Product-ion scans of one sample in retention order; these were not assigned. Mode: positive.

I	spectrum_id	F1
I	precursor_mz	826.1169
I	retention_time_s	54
644.006 = 2.7
624.034 = 4.4
623.031 = 19.0
622.029 = 100.0
621.890 = 1.6
540.012 = 2.3
206.101 = 2.3
205.096 = 14.7
203.052 = 4.9
189.074 = 3.5
188.071 = 27.9
146.061 = 2.3
END

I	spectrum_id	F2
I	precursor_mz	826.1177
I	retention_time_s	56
644.008 = 2.0
624.041 = 2.0
623.033 = 13.6
622.029 = 100.0
540.005 = 1.8
205.096 = 11.4
203.052 = 6.8
189.075 = 4.5
188.070 = 26.0
146.058 = 1.4
END

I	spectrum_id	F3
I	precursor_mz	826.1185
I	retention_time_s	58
644.016 = 3.3
624.032 = 1.3
623.036 = 13.3
622.029 = 100.0
621.895 = 1.5
206.102 = 1.8
205.097 = 14.5
203.054 = 8.3
189.073 = 3.4
188.070 = 23.6
END

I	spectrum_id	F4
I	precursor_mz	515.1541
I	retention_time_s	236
515.154 = 5.5
380.126 = 6.5
353.101 = 6.8
325.105 = 4.7
297.115 = 5.1
273.111 = 21.6
272.104 = 51.5
265.088 = 5.0
258.089 = 14.6
243.049 = 18.9
241.086 = 7.2
194.057 = 7.1
177.054 = 6.2
151.039 = 13.0
149.061 = 5.8
137.059 = 12.2
127.039 = 20.8
110.032 = 10.3
109.029 = 100.0
99.044 = 5.8
97.029 = 7.6
81.035 = 6.5
END

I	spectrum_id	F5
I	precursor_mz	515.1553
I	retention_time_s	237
380.128 = 7.1
353.102 = 4.1
325.107 = 5.6
297.113 = 4.0
274.115 = 4.6
273.109 = 19.5
272.104 = 48.8
265.087 = 5.0
258.090 = 12.4
243.050 = 13.3
241.086 = 5.5
194.058 = 8.5
177.057 = 5.4
151.038 = 10.0
149.060 = 4.0
145.051 = 5.2
137.058 = 7.8
127.039 = 22.7
110.031 = 4.4
109.028 = 100.0
97.028 = 8.7
81.035 = 5.6
END

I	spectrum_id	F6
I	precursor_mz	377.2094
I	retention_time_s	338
375.142 = 100.0
375.064 = 2.5
317.099 = 5.0
228.129 = 3.1
227.126 = 45.9
170.087 = 1.7
169.084 = 5.1
149.018 = 1.7
135.117 = 1.8
107.086 = 1.8
93.069 = 1.6
END

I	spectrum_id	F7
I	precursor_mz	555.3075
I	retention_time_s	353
555.315 = 100.0
499.245 = 14.4
184.072 = 12.1
177.056 = 4.6
104.108 = 5.1
END

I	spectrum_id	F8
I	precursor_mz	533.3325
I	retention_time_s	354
520.339 = 2.1
519.331 = 5.2
518.324 = 16.7
500.307 = 1.8
353.273 = 3.7
262.222 = 2.5
261.221 = 14.0
258.112 = 2.7
243.212 = 6.1
185.076 = 2.0
184.074 = 100.0
173.129 = 2.1
163.150 = 1.9
161.130 = 2.8
149.132 = 4.1
147.119 = 2.8
135.116 = 2.6
124.998 = 4.5
121.101 = 2.6
109.100 = 2.4
104.107 = 17.2
86.100 = 2.3
END

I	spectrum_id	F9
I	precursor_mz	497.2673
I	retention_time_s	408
475.201 = 5.3
474.200 = 27.3
473.199 = 100.0
458.239 = 8.9
457.233 = 74.7
456.194 = 2.1
455.186 = 9.6
439.225 = 12.4
417.173 = 3.5
377.270 = 4.4
355.214 = 2.3
338.277 = 4.1
338.208 = 2.2
337.273 = 29.9
337.205 = 6.5
228.979 = 8.2
195.003 = 7.9
192.957 = 2.7
190.965 = 2.3
184.072 = 2.8
164.010 = 2.5
120.967 = 5.7
END

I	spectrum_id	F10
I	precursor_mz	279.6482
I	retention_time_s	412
246.990 = 10.7
240.097 = 9.3
228.978 = 14.3
216.979 = 44.6
210.968 = 15.7
198.968 = 33.5
190.963 = 14.5
184.074 = 100.0
180.958 = 29.3
172.954 = 29.9
162.947 = 13.6
154.941 = 28.2
149.015 = 29.9
139.028 = 9.2
136.932 = 25.6
133.066 = 31.9
131.001 = 17.2
125.001 = 28.8
118.921 = 15.8
112.991 = 17.9
104.107 = 53.1
86.098 = 17.2
END

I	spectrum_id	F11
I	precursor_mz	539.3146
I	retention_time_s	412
537.304 = 20.9
510.269 = 2.4
509.780 = 3.9
503.335 = 2.3
502.332 = 8.8
502.277 = 3.3
484.254 = 17.7
483.250 = 100.0
474.198 = 3.1
473.196 = 13.1
338.274 = 3.4
337.276 = 23.3
337.203 = 6.6
240.104 = 3.1
216.979 = 2.3
210.972 = 2.2
184.077 = 6.3
163.015 = 2.5
146.982 = 18.0
105.111 = 4.5
104.107 = 55.5
86.098 = 3.1
END

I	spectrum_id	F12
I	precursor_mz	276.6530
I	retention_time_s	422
228.977 = 19.7
216.979 = 56.2
210.965 = 14.2
198.969 = 28.1
195.085 = 32.9
190.962 = 21.1
184.074 = 100.0
180.958 = 24.1
179.086 = 20.2
178.081 = 22.4
177.069 = 24.6
172.954 = 27.0
167.085 = 56.6
162.947 = 20.4
154.944 = 14.8
149.014 = 18.2
139.032 = 15.2
136.932 = 31.1
131.002 = 37.5
112.993 = 25.7
104.106 = 70.3
95.087 = 13.9
END

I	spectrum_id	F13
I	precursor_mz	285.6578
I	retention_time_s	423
228.975 = 19.5
216.978 = 42.2
198.967 = 31.2
190.959 = 11.3
185.082 = 10.7
184.073 = 100.0
180.958 = 19.7
172.954 = 32.0
154.942 = 13.0
149.013 = 18.6
148.037 = 23.6
136.930 = 40.0
131.002 = 26.2
125.002 = 29.7
112.991 = 26.6
104.108 = 61.6
86.096 = 23.6
END

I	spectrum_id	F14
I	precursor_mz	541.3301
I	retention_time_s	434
539.320 = 100.0
538.816 = 1.5
538.342 = 13.4
522.357 = 1.6
486.269 = 2.0
485.263 = 18.7
377.262 = 1.7
339.285 = 2.1
337.207 = 1.6
293.047 = 1.2
184.075 = 3.7
146.980 = 2.6
104.107 = 4.1
END

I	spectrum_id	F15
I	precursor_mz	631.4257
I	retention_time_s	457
631.426 = 10.7
373.214 = 1.3
372.215 = 2.2
371.212 = 13.3
357.191 = 1.4
355.201 = 2.7
354.203 = 21.1
353.200 = 100.0
338.267 = 2.1
338.108 = 1.1
337.102 = 2.7
336.195 = 3.8
335.190 = 26.5
306.280 = 3.1
304.262 = 1.5
271.123 = 1.3
247.085 = 5.4
232.095 = 1.3
231.091 = 12.0
213.081 = 3.6
198.149 = 6.4
END

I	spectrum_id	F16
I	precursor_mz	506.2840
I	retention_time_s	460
442.203 = 9.0
355.206 = 6.1
354.204 = 24.3
353.199 = 100.0
336.190 = 10.1
335.257 = 8.1
335.190 = 75.4
317.182 = 6.0
299.150 = 8.1
281.144 = 32.1
243.208 = 6.7
95.086 = 8.4
END

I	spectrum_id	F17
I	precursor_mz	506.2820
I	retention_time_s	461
353.199 = 100.0
335.189 = 59.6
317.180 = 14.9
281.143 = 26.8
259.203 = 12.8
95.087 = 13.0
END

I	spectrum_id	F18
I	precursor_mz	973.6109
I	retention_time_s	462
632.501 = 9.5
631.493 = 37.3
615.494 = 8.7
614.487 = 37.6
613.485 = 100.0
576.501 = 9.3
575.507 = 21.6
491.373 = 13.4
369.262 = 11.4
353.269 = 16.5
351.254 = 13.3
339.274 = 8.2
338.276 = 12.3
337.274 = 52.0
336.267 = 11.9
335.259 = 57.4
333.245 = 8.8
306.281 = 34.9
282.280 = 14.1
277.217 = 12.2
261.221 = 25.4
229.139 = 10.0
END

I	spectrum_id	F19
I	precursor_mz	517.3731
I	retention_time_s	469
517.371 = 100.0
455.110 = 4.8
358.666 = 9.7
358.170 = 19.4
321.054 = 5.1
184.075 = 20.8
156.036 = 5.3
104.110 = 7.7
END

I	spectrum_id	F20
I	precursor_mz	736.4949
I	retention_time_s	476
736.495 = 53.1
719.490 = 8.3
718.468 = 4.2
657.531 = 3.5
656.535 = 4.2
640.522 = 4.3
639.520 = 14.3
638.521 = 44.8
582.483 = 3.7
565.490 = 8.3
564.474 = 15.0
426.235 = 6.3
415.193 = 4.2
373.230 = 3.1
335.257 = 8.6
306.276 = 6.3
305.269 = 25.7
304.265 = 100.0
300.235 = 6.1
261.220 = 3.2
END

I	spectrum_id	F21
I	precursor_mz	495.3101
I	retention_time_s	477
495.310 = 32.2
479.468 = 6.7
355.215 = 9.1
310.310 = 15.1
231.091 = 6.5
184.071 = 8.1
171.155 = 7.8
170.154 = 100.0
END

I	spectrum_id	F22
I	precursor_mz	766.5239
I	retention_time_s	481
607.487 = 10.3
595.470 = 7.1
589.484 = 13.5
508.404 = 8.2
507.403 = 19.8
339.273 = 14.2
338.272 = 58.9
322.265 = 4.2
321.262 = 18.8
320.259 = 73.3
313.274 = 13.7
306.278 = 5.4
304.268 = 4.1
302.249 = 10.7
239.187 = 4.8
238.180 = 53.2
199.150 = 6.7
198.150 = 100.0
184.074 = 5.7
END

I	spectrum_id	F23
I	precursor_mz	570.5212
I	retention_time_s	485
570.523 = 100.0
428.417 = 2.0
354.340 = 4.4
337.204 = 3.0
201.167 = 4.0
200.165 = 49.9
END

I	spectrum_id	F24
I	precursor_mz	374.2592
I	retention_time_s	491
356.220 = 4.2
355.219 = 14.5
338.208 = 15.8
337.266 = 2.5
337.206 = 100.0
319.194 = 10.1
263.236 = 8.5
206.124 = 7.6
197.121 = 7.9
185.033 = 3.2
175.149 = 4.1
167.022 = 16.1
151.148 = 3.1
149.133 = 3.9
149.012 = 28.4
147.116 = 2.9
135.118 = 2.6
131.002 = 15.9
123.117 = 3.2
109.103 = 5.9
95.085 = 7.0
93.072 = 2.9
END

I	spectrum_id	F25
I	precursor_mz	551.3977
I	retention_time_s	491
393.227 = 7.8
375.764 = 5.2
375.262 = 12.8
374.761 = 39.6
374.259 = 100.0
369.337 = 11.1
355.219 = 14.9
338.213 = 12.9
337.277 = 6.7
337.206 = 69.8
319.194 = 9.4
263.240 = 9.5
243.142 = 11.1
206.124 = 35.0
197.121 = 23.4
184.071 = 4.8
182.154 = 12.2
167.022 = 7.5
149.013 = 14.8
133.100 = 4.2
131.001 = 6.2
121.103 = 6.2
END

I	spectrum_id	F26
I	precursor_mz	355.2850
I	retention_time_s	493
355.282 = 100.0
335.187 = 8.4
263.240 = 14.7
245.229 = 10.5
121.101 = 7.8
109.102 = 6.4
95.086 = 12.4
81.070 = 5.5
END

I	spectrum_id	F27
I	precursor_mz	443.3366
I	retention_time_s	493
443.336 = 100.0
335.193 = 3.7
231.078 = 11.4
175.019 = 5.3
END

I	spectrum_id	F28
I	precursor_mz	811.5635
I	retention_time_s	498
808.544 = 5.5
808.457 = 4.7
798.568 = 6.6
794.536 = 8.0
673.607 = 8.4
614.488 = 11.4
613.489 = 24.9
595.471 = 7.9
353.271 = 6.7
337.272 = 15.4
336.258 = 14.0
335.259 = 37.2
333.245 = 7.4
262.226 = 6.6
261.220 = 9.7
243.213 = 7.7
184.074 = 100.0
149.136 = 5.7
123.118 = 4.8
109.104 = 4.8
END

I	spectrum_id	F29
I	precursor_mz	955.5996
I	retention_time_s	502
775.534 = 7.0
739.513 = 8.5
631.500 = 15.5
615.485 = 6.0
614.487 = 11.2
613.487 = 28.8
354.270 = 16.5
353.270 = 90.5
351.248 = 7.9
337.279 = 11.3
336.263 = 12.0
335.258 = 41.9
279.233 = 22.3
277.215 = 6.2
262.225 = 20.6
261.222 = 100.0
259.207 = 8.0
243.209 = 27.8
173.132 = 9.1
163.149 = 6.4
161.132 = 6.3
149.134 = 8.8
END

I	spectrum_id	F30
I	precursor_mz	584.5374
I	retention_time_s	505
584.536 = 100.0
582.552 = 4.5
558.019 = 18.8
439.694 = 6.2
439.190 = 6.2
368.353 = 5.4
201.167 = 8.3
200.164 = 38.3
END

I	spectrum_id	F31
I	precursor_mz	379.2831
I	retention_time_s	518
379.283 = 100.0
358.235 = 5.1
357.234 = 13.4
340.228 = 15.2
339.219 = 32.1
244.153 = 5.7
223.049 = 7.6
167.023 = 6.1
131.003 = 6.1
END

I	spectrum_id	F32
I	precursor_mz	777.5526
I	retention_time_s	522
617.505 = 4.1
616.505 = 17.6
615.500 = 30.5
613.467 = 2.1
598.488 = 2.1
597.492 = 3.8
371.284 = 4.2
341.287 = 11.7
340.286 = 46.9
339.274 = 2.7
338.277 = 3.6
337.273 = 12.1
336.262 = 2.2
335.260 = 5.3
323.279 = 3.1
322.273 = 10.1
308.283 = 2.8
307.285 = 21.4
306.280 = 100.0
304.264 = 2.7
279.229 = 2.0
261.222 = 3.9
END

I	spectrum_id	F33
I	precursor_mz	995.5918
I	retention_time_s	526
995.594 = 100.0
993.567 = 1.3
715.346 = 0.8
699.347 = 2.3
643.296 = 0.7
575.509 = 2.1
506.790 = 0.5
426.239 = 0.6
358.663 = 1.3
358.165 = 2.9
354.270 = 1.0
353.265 = 1.4
335.268 = 0.7
308.295 = 0.7
307.282 = 0.9
306.281 = 1.8
282.281 = 1.3
279.236 = 1.4
261.218 = 1.3
163.147 = 0.5
123.119 = 0.6
END

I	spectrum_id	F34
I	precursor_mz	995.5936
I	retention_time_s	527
995.594 = 100.0
993.574 = 0.7
715.352 = 0.7
700.356 = 0.6
699.364 = 1.9
695.461 = 0.8
597.494 = 0.6
576.508 = 0.5
402.242 = 0.5
358.664 = 0.5
358.164 = 2.7
354.266 = 0.9
353.268 = 0.7
307.287 = 1.0
306.282 = 1.4
279.231 = 0.7
262.227 = 1.1
261.223 = 2.2
END

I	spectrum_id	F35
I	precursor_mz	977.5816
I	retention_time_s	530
977.585 = 95.3
614.478 = 2.0
601.515 = 2.1
600.512 = 5.7
599.502 = 10.1
577.516 = 5.1
576.509 = 20.0
575.505 = 53.9
371.285 = 2.5
353.270 = 7.7
337.277 = 5.6
308.295 = 3.0
307.283 = 17.9
306.281 = 100.0
305.271 = 2.4
304.264 = 8.1
283.285 = 6.2
282.281 = 27.3
279.234 = 4.0
263.237 = 2.1
262.223 = 1.9
261.225 = 4.2
END

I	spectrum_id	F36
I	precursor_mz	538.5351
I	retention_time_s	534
538.534 = 100.0
536.617 = 8.8
398.365 = 10.0
397.370 = 58.2
366.371 = 6.7
339.348 = 4.2
338.343 = 13.1
185.171 = 6.6
184.170 = 69.1
170.153 = 3.9
END

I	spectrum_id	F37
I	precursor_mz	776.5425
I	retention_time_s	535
759.483 = 2.7
758.474 = 2.8
614.488 = 4.4
613.486 = 12.1
457.232 = 4.0
455.219 = 8.5
454.208 = 3.5
453.203 = 10.7
373.293 = 2.7
338.272 = 3.7
337.279 = 6.1
336.270 = 2.1
335.260 = 2.4
333.241 = 3.2
313.271 = 3.3
308.289 = 3.2
307.283 = 15.7
306.280 = 100.0
263.236 = 2.3
259.205 = 4.1
184.075 = 3.6
142.026 = 2.2
END

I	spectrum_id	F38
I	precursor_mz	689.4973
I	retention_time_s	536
689.497 = 100.0
687.481 = 33.2
686.469 = 6.2
393.263 = 2.0
337.240 = 2.0
335.213 = 2.2
306.267 = 2.5
305.269 = 8.1
304.265 = 44.1
285.244 = 3.8
282.282 = 1.9
255.259 = 2.0
254.249 = 3.8
END

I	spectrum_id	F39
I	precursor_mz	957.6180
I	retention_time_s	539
617.506 = 6.8
616.503 = 33.7
615.501 = 76.4
598.494 = 9.9
597.489 = 24.4
523.454 = 2.6
353.271 = 6.1
339.287 = 7.5
338.279 = 21.6
337.274 = 100.0
336.263 = 16.1
335.259 = 70.1
333.243 = 3.3
317.248 = 2.4
263.237 = 5.8
262.226 = 5.3
261.222 = 26.6
259.206 = 2.6
243.211 = 6.0
163.149 = 2.8
149.132 = 3.0
123.118 = 2.5
END

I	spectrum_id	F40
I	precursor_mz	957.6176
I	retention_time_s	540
617.507 = 7.3
616.503 = 31.0
615.500 = 73.9
598.492 = 10.1
597.489 = 24.3
523.452 = 2.8
353.268 = 6.6
339.287 = 6.4
338.278 = 23.4
337.274 = 100.0
336.263 = 17.4
335.259 = 72.5
333.241 = 3.5
317.249 = 3.0
263.237 = 6.6
262.225 = 6.7
261.222 = 30.0
259.208 = 2.9
245.227 = 2.7
243.211 = 6.8
163.148 = 3.3
149.133 = 2.8
END

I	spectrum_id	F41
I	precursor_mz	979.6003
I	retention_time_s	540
979.599 = 100.0
683.361 = 1.7
635.524 = 1.3
617.516 = 2.1
616.510 = 1.3
600.511 = 1.9
599.507 = 5.0
577.516 = 1.9
576.507 = 8.4
575.506 = 18.4
355.285 = 2.1
353.271 = 1.5
339.289 = 2.0
338.279 = 1.4
337.275 = 3.2
335.261 = 1.5
308.290 = 1.2
307.284 = 6.7
306.280 = 27.3
304.266 = 2.6
283.286 = 2.0
282.281 = 11.8
END

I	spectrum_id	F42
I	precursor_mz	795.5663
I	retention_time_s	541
793.574 = 4.6
792.580 = 7.8
779.536 = 5.3
778.535 = 5.2
616.507 = 4.6
615.503 = 8.3
598.493 = 2.1
597.493 = 3.8
339.286 = 2.7
338.278 = 4.2
337.273 = 24.6
336.260 = 4.0
335.256 = 19.4
333.244 = 1.7
262.228 = 1.6
261.220 = 6.4
243.214 = 3.5
185.078 = 5.1
184.074 = 100.0
163.150 = 2.0
149.134 = 2.9
109.101 = 1.9
END

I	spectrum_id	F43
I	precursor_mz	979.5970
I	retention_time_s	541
979.599 = 100.0
699.356 = 2.0
683.357 = 1.6
617.511 = 1.9
616.502 = 1.8
601.518 = 1.7
600.505 = 2.9
599.506 = 9.9
577.508 = 3.3
576.510 = 14.1
575.504 = 34.5
573.487 = 1.6
339.290 = 1.9
338.281 = 2.2
337.274 = 2.4
308.288 = 2.5
307.284 = 14.7
306.280 = 65.1
304.267 = 3.8
283.281 = 3.8
282.281 = 21.8
239.235 = 1.6
END

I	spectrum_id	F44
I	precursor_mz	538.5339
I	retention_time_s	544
538.533 = 100.0
536.614 = 10.1
536.328 = 4.3
535.339 = 5.8
521.497 = 3.8
520.519 = 4.5
367.379 = 4.5
366.375 = 7.7
184.171 = 14.5
157.140 = 5.3
156.137 = 31.9
END

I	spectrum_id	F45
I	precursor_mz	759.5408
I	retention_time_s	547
741.531 = 4.3
723.526 = 5.4
599.497 = 11.0
598.494 = 50.6
597.491 = 97.1
387.250 = 4.2
369.243 = 4.3
337.277 = 21.8
317.249 = 11.2
308.289 = 4.6
307.282 = 20.6
306.281 = 75.9
304.264 = 11.4
263.238 = 4.1
261.223 = 8.4
185.075 = 3.7
184.074 = 100.0
175.149 = 4.4
163.039 = 5.2
147.116 = 4.5
123.117 = 4.5
121.102 = 4.1
END

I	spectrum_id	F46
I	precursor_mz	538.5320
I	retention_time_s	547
538.534 = 100.0
536.618 = 15.3
366.374 = 11.6
184.171 = 7.9
170.154 = 5.5
157.144 = 6.9
156.138 = 52.1
END

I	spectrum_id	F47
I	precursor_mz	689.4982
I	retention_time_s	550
689.498 = 100.0
687.484 = 15.6
686.466 = 1.8
409.259 = 5.9
391.244 = 2.8
353.227 = 5.5
337.278 = 3.0
337.234 = 1.9
304.266 = 3.5
END

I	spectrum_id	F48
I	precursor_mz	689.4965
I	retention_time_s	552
689.498 = 100.0
687.485 = 17.0
686.477 = 1.9
409.259 = 7.4
375.245 = 1.6
353.227 = 3.7
339.248 = 2.2
337.238 = 9.9
335.218 = 2.5
305.267 = 1.6
304.256 = 2.7
END

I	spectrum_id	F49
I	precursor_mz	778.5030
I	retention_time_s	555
778.505 = 3.1
761.497 = 11.7
760.492 = 21.6
617.511 = 5.0
616.504 = 14.7
615.499 = 44.0
597.488 = 5.9
458.238 = 5.8
457.231 = 24.5
456.222 = 22.1
455.218 = 100.0
437.207 = 4.2
426.240 = 6.8
424.224 = 6.6
357.243 = 3.4
340.288 = 3.9
339.288 = 3.3
337.275 = 8.4
335.261 = 8.4
308.295 = 8.9
184.074 = 21.7
120.964 = 3.5
END

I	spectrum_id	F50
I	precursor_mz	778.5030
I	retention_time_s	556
778.502 = 3.0
762.499 = 3.3
761.490 = 9.9
760.489 = 23.1
616.505 = 3.2
615.499 = 9.5
458.236 = 10.1
457.233 = 45.6
456.221 = 19.4
455.219 = 100.0
437.209 = 2.9
426.241 = 6.7
424.223 = 5.5
357.242 = 2.9
337.274 = 5.7
335.258 = 6.3
313.274 = 3.6
308.297 = 6.4
306.282 = 2.9
195.001 = 3.8
184.074 = 18.3
120.967 = 4.4
END

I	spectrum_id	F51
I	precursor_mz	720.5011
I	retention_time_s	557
577.513 = 13.0
576.508 = 18.2
575.499 = 7.1
313.273 = 4.3
307.281 = 21.1
306.280 = 100.0
305.267 = 18.2
304.266 = 68.9
285.241 = 6.3
END

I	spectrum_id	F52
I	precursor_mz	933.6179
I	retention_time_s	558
593.507 = 2.7
592.504 = 15.9
591.500 = 30.0
575.501 = 2.4
574.493 = 12.3
573.490 = 32.9
353.271 = 4.9
337.268 = 2.6
336.263 = 19.0
335.259 = 86.7
317.249 = 3.1
315.279 = 2.4
314.278 = 20.2
313.275 = 100.0
279.230 = 2.8
262.225 = 6.8
261.222 = 44.1
244.215 = 1.7
243.211 = 7.5
239.237 = 3.9
163.149 = 2.3
123.117 = 2.5
END

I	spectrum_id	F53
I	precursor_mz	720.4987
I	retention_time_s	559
623.495 = 6.4
577.517 = 17.1
576.510 = 32.4
575.511 = 12.7
335.261 = 6.6
307.282 = 20.7
306.281 = 98.6
305.268 = 30.2
304.264 = 100.0
285.240 = 6.5
END

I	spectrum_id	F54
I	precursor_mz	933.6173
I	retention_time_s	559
593.507 = 3.1
592.504 = 10.4
591.499 = 29.5
575.496 = 2.3
574.493 = 12.2
573.489 = 30.9
353.269 = 5.0
337.266 = 4.5
336.263 = 18.8
335.259 = 86.4
317.248 = 3.0
314.278 = 21.8
313.275 = 100.0
262.226 = 9.2
261.222 = 48.6
243.212 = 7.8
239.237 = 4.9
233.228 = 2.2
163.149 = 2.9
149.133 = 2.1
137.132 = 2.1
135.118 = 2.2
END

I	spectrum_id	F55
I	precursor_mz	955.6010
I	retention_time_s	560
955.600 = 100.0
953.468 = 16.0
632.506 = 3.7
631.494 = 6.7
617.515 = 5.4
615.491 = 5.5
614.486 = 29.4
613.483 = 68.5
575.499 = 5.2
352.260 = 5.6
351.255 = 23.5
339.293 = 12.0
338.281 = 6.9
337.276 = 30.3
335.257 = 6.9
282.280 = 8.5
278.223 = 8.3
277.218 = 63.4
277.181 = 4.6
263.242 = 4.6
259.209 = 4.4
161.136 = 4.7
END

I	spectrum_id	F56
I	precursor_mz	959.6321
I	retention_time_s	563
957.606 = 9.9
956.604 = 23.7
955.598 = 17.8
619.525 = 5.0
618.520 = 21.2
617.515 = 46.6
614.487 = 4.9
600.508 = 13.8
599.505 = 26.2
353.270 = 5.6
351.257 = 4.2
341.297 = 4.9
340.293 = 22.2
339.291 = 100.0
337.272 = 8.5
336.263 = 18.9
335.259 = 85.3
277.217 = 9.7
265.250 = 5.9
262.226 = 6.3
261.222 = 31.8
243.212 = 5.8
END

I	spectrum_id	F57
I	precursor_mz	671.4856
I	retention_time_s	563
671.486 = 100.0
669.455 = 3.3
577.516 = 1.8
575.506 = 5.0
375.254 = 6.6
319.225 = 2.2
283.264 = 1.7
238.185 = 1.8
END

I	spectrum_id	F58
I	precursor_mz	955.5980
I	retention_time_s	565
955.599 = 100.0
953.472 = 1.5
699.356 = 2.4
659.357 = 1.2
618.517 = 2.2
617.516 = 5.5
613.490 = 0.7
600.510 = 1.1
599.505 = 6.1
353.274 = 0.9
351.254 = 0.7
340.292 = 1.9
339.290 = 11.3
337.274 = 1.1
336.261 = 2.1
335.258 = 11.6
314.280 = 0.7
313.272 = 1.7
277.219 = 0.8
262.226 = 0.9
261.223 = 6.0
243.210 = 1.6
END

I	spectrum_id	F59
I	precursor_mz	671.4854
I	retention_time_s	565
671.488 = 100.0
669.944 = 6.8
669.453 = 15.1
575.517 = 6.6
375.256 = 3.5
311.295 = 3.3
263.237 = 3.5
END

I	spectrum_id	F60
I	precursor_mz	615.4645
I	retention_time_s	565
615.463 = 100.0
613.480 = 30.9
612.430 = 7.8
599.502 = 4.0
595.469 = 3.8
339.290 = 3.7
338.237 = 7.0
337.236 = 38.1
335.257 = 3.7
335.219 = 5.0
333.206 = 3.2
320.226 = 4.3
319.228 = 7.6
317.214 = 3.6
245.151 = 3.4
201.162 = 3.2
175.150 = 3.1
161.132 = 3.7
93.072 = 3.3
END

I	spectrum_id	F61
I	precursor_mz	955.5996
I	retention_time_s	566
955.599 = 100.0
953.573 = 0.9
953.467 = 3.3
700.361 = 1.0
699.358 = 2.3
659.367 = 1.0
617.515 = 1.4
613.480 = 0.7
599.512 = 1.0
592.507 = 0.6
575.505 = 0.8
573.492 = 0.6
353.266 = 0.6
339.289 = 2.9
337.270 = 1.2
335.259 = 4.2
314.273 = 0.5
313.273 = 1.1
282.279 = 1.2
262.225 = 0.7
261.220 = 1.7
END

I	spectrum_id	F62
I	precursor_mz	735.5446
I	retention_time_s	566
574.491 = 3.3
573.489 = 4.2
338.277 = 1.1
337.275 = 5.8
335.262 = 1.6
317.247 = 1.1
313.275 = 1.4
308.293 = 2.4
307.284 = 10.3
306.280 = 62.1
305.268 = 16.1
304.265 = 100.0
END

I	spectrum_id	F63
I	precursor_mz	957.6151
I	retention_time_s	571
957.602 = 14.8
955.598 = 100.0
954.586 = 6.9
953.576 = 8.4
777.560 = 4.3
617.505 = 4.1
616.502 = 18.6
615.498 = 38.3
354.276 = 11.1
353.270 = 51.7
338.279 = 9.0
337.274 = 32.2
336.262 = 4.7
335.260 = 24.3
280.234 = 5.0
279.233 = 9.7
262.226 = 11.8
261.223 = 48.1
243.211 = 14.6
163.149 = 4.2
135.116 = 5.1
123.118 = 4.0
END

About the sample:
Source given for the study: food metagenome
Instrument: maXis
Study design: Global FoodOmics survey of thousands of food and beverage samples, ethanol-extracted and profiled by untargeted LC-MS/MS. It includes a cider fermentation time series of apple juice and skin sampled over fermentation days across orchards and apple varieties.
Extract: ethanol-water
Method: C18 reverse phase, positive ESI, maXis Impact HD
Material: food
Dataset: GFOP - Food - Plate1-26;28
Keywords: Food, Global FoodOmics, GFOP, Beverage
MassIVE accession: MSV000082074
